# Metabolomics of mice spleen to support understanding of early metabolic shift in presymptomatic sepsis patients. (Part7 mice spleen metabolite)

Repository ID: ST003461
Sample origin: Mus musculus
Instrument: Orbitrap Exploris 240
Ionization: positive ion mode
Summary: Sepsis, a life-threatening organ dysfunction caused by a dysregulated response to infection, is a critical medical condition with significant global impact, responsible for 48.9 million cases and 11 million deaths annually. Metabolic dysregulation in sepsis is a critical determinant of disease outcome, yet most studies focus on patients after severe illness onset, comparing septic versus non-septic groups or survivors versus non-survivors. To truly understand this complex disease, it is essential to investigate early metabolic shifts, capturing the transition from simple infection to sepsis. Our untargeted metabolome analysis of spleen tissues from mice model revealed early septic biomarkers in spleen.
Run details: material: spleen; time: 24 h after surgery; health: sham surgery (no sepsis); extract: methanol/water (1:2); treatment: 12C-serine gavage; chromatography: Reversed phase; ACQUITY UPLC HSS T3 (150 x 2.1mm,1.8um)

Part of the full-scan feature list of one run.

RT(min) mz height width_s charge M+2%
5.37 291.119 6.2e5 3 - -
5.37 584.801 6.2e5 3 2 -
5.37 290.171 5.5e5 3 - -
5.37 266.092 5.2e5 3 - -
5.37 275.125 5.1e5 3 - -
5.37 363.689 4.0e5 2 - -
5.37 162.076 3.6e5 3 - -
5.39 331.234 2.7e6 3 1 -
5.39 442.277 8.4e5 3 1 -
5.39 565.761 8.1e5 3 2 -
5.39 416.260 3.6e5 5 - -
5.39 402.271 3.1e5 3 - -
5.40 524.767 1.2e6 3 2 -
5.40 733.829 9.9e5 3 - -
5.40 734.030 8.3e5 4 - -
5.40 366.214 7.0e5 3 - -
5.40 734.231 5.1e5 4 - -
5.40 733.629 3.8e5 3 - -
5.40 459.255 3.5e5 2 - -
5.40 611.859 3.5e5 3 - -
5.40 734.431 2.9e5 3 - -
5.40 271.182 2.9e5 3 - -
5.41 411.224 2.0e6 3 2 -
5.41 490.786 1.2e6 3 2 -
5.41 359.265 1.0e6 3 - -
5.41 517.262 1.0e6 3 - -
5.41 455.262 6.5e5 3 2 -
5.41 375.235 5.4e5 3 - -
5.41 584.297 5.2e5 3 - -
5.41 348.177 5.0e5 3 - -
5.41 683.876 4.7e5 4 2 -
5.42 243.183 3.0e6 3 2 -
5.42 485.359 9.2e5 3 1 -
5.42 483.743 3.6e5 3 - -
5.42 336.711 3.6e5 3 - -
5.43 472.252 3.1e6 3 1 -
5.43 136.061 1.8e6 3 - -
5.43 282.142 1.4e6 3 - -
5.43 278.117 1.2e6 3 - -
5.43 345.250 8.1e5 3 - -
5.43 343.198 5.2e5 3 - -
5.43 144.065 4.0e5 3 - -
5.43 161.092 3.8e5 3 - -
5.43 548.316 3.1e5 3 3 -
5.44 706.624 1.3e6 3 - -
5.44 706.423 1.2e6 3 - -
5.44 225.087 8.1e5 3 - -
5.44 706.223 7.6e5 3 - -
5.44 706.824 7.3e5 4 - -
5.44 546.987 6.5e5 3 3 -
5.44 820.231 6.4e5 3 - -
5.44 583.284 6.4e5 3 - -
5.44 656.587 5.9e5 3 - -
5.44 337.080 5.6e5 3 - -
5.44 656.387 5.2e5 3 - -
5.44 393.250 5.1e5 3 - -
5.44 732.628 5.1e5 3 - -
5.44 707.025 4.7e5 3 - -
5.44 589.021 4.5e5 3 - -
5.44 656.187 4.2e5 3 - -
5.44 374.198 4.1e5 3 - -
5.44 731.826 3.7e5 3 1 -
5.44 388.255 3.5e5 3 - -
5.44 588.854 3.4e5 4 3 -
5.44 820.983 3.4e5 3 - -
5.44 235.111 3.3e5 3 - -
5.44 656.789 3.3e5 3 - -
5.44 882.777 3.3e5 3 2 -
5.45 462.756 3.0e6 3 2 -
5.45 391.201 1.3e6 3 - -
5.45 349.659 1.0e6 3 - -
5.45 495.286 9.5e5 3 2 -
5.45 732.027 8.7e5 3 - -
5.45 820.482 7.6e5 3 - -
5.45 274.091 7.5e5 3 - -
5.45 241.118 7.4e5 3 - -
5.45 732.227 6.8e5 3 - -
5.45 298.115 6.6e5 3 - -
5.45 732.428 5.6e5 3 - -
5.45 467.259 4.8e5 3 - -
5.45 728.033 4.5e5 3 - -
5.45 883.027 3.7e5 3 - -
5.45 747.388 3.6e5 3 - -
5.45 915.033 3.5e5 3 - -
5.45 914.781 3.5e5 3 2 -
5.45 105.056 3.1e5 2 - -
5.45 259.129 3.0e5 3 - -
5.46 338.171 2.3e6 3 1 -
5.46 360.701 1.4e6 3 - -
5.46 253.106 6.5e5 4 - -
5.46 727.833 4.4e5 3 - -
5.46 318.202 3.9e5 8 - -
5.46 359.228 3.5e5 3 - -
5.46 444.918 3.3e5 3 3 -
5.47 247.129 2.9e6 3 1 -
5.47 361.199 1.9e6 3 - -
5.47 465.293 1.6e6 3 2 -
5.47 493.644 1.4e6 3 3 -
5.47 288.203 9.9e5 3 - -
5.47 512.651 5.6e5 3 3 -
5.47 620.010 5.3e5 4 3 -
5.47 303.095 3.4e5 3 - -
5.47 553.814 3.1e5 3 2 -
5.49 340.198 8.1e5 3 - -
5.49 726.632 3.5e5 3 - -
5.49 726.833 3.3e5 4 - -
5.50 612.304 8.8e5 3 - -
5.50 406.567 6.7e5 3 3 -
5.50 401.287 4.5e5 3 - -
5.50 355.198 3.6e5 4 - -
5.50 716.423 3.1e5 3 - -
5.51 320.175 2.0e6 3 - -
5.51 373.706 1.7e6 3 2 -
5.51 472.949 1.2e6 3 3 -
5.51 389.690 1.1e6 4 2 -
5.51 199.144 1.0e6 3 - -
5.51 708.920 1.0e6 3 2 -
5.51 310.140 1.0e6 3 - -
5.51 775.067 1.0e6 3 3 -
5.51 310.174 9.9e5 3 - -
5.51 746.403 9.2e5 3 - -
5.51 609.347 8.3e5 3 2 -
5.51 418.266 7.9e5 3 - -
5.51 581.803 6.8e5 3 - -
5.51 252.159 6.2e5 5 - -
5.51 581.552 5.6e5 3 2 -
5.51 567.678 5.1e5 4 3 -
5.51 497.274 5.0e5 3 - -
5.51 662.697 4.8e5 3 3 -
5.51 434.280 4.8e5 3 - -
5.51 593.353 4.0e5 3 2 -
5.51 322.654 4.0e5 3 - -
5.51 290.171 3.5e5 3 - -
5.51 497.526 3.5e5 3 - -
5.52 219.134 2.1e6 3 - -
5.52 196.118 1.1e6 3 - -
5.52 157.110 1.1e6 3 - -
5.52 748.042 1.0e6 3 - -
5.52 748.242 9.6e5 4 - -
5.52 935.051 7.7e5 3 - -
5.52 934.800 6.6e5 3 - -
5.52 354.115 6.1e5 3 - -
5.52 640.378 6.0e5 3 - -
5.52 387.271 5.3e5 3 - -
5.52 137.087 5.2e5 3 - -
5.52 747.841 5.0e5 3 1 -
5.52 748.643 4.7e5 4 - -
5.52 644.302 4.3e5 3 - -
5.52 325.148 4.2e5 3 - -
5.52 303.166 4.0e5 4 - -
5.52 402.271 3.6e5 3 - -
5.52 623.535 3.4e5 3 3 -
5.52 934.549 3.4e5 3 1 -
5.52 497.795 3.4e5 3 - -
5.52 778.372 3.4e5 3 1 -
5.52 570.667 3.3e5 3 3 -
5.52 357.250 3.2e5 7 - -
5.52 623.703 3.2e5 4 - -
5.53 416.227 3.0e6 3 1 -
5.53 231.134 2.7e6 3 1 -
5.53 485.188 2.7e6 3 1 -
5.53 81.033 1.4e6 3 - -
5.53 281.053 1.3e6 3 - -
5.53 117.055 1.1e6 3 - -
5.53 563.005 9.3e5 3 3 -
5.53 99.044 8.5e5 3 - -
5.53 748.443 6.0e5 4 - -
5.53 156.104 4.7e5 3 - -
5.53 470.146 4.7e5 3 - -
5.53 690.884 4.4e5 3 2 -
5.53 343.022 4.2e5 3 - -
5.53 126.118 3.8e5 3 - -
5.53 935.301 3.7e5 3 - -
5.53 286.176 3.0e5 5 - -
5.54 104.053 3.0e6 3 - -
5.54 232.154 1.9e6 3 - -
5.54 359.240 9.2e5 3 - -
5.54 243.077 7.7e5 3 - -
5.54 614.064 4.5e5 3 - -
5.54 818.083 4.0e5 3 3 -
5.54 650.375 3.9e5 3 2 -
5.54 298.137 3.7e5 3 - -
5.54 689.346 3.6e5 3 - -
5.54 556.345 3.4e5 3 - -
5.54 613.813 3.3e5 3 - -
5.54 543.306 2.9e5 3 3 -
5.55 251.106 1.6e6 3 - -
5.55 282.142 6.0e5 2 - -
5.55 276.155 5.1e5 4 - -
5.55 509.314 4.4e5 3 - -
5.55 369.717 3.1e5 4 - -
5.56 215.139 3.0e6 6 1 -
5.56 373.281 2.7e6 3 1 -
5.56 134.081 1.8e6 3 - -
5.56 565.675 1.8e6 3 3 -
5.56 255.132 1.1e6 3 - -
5.56 171.113 1.0e6 3 - -
5.56 227.139 9.8e5 3 - -
5.56 474.304 6.2e5 3 - -
5.56 353.216 5.4e5 3 - -
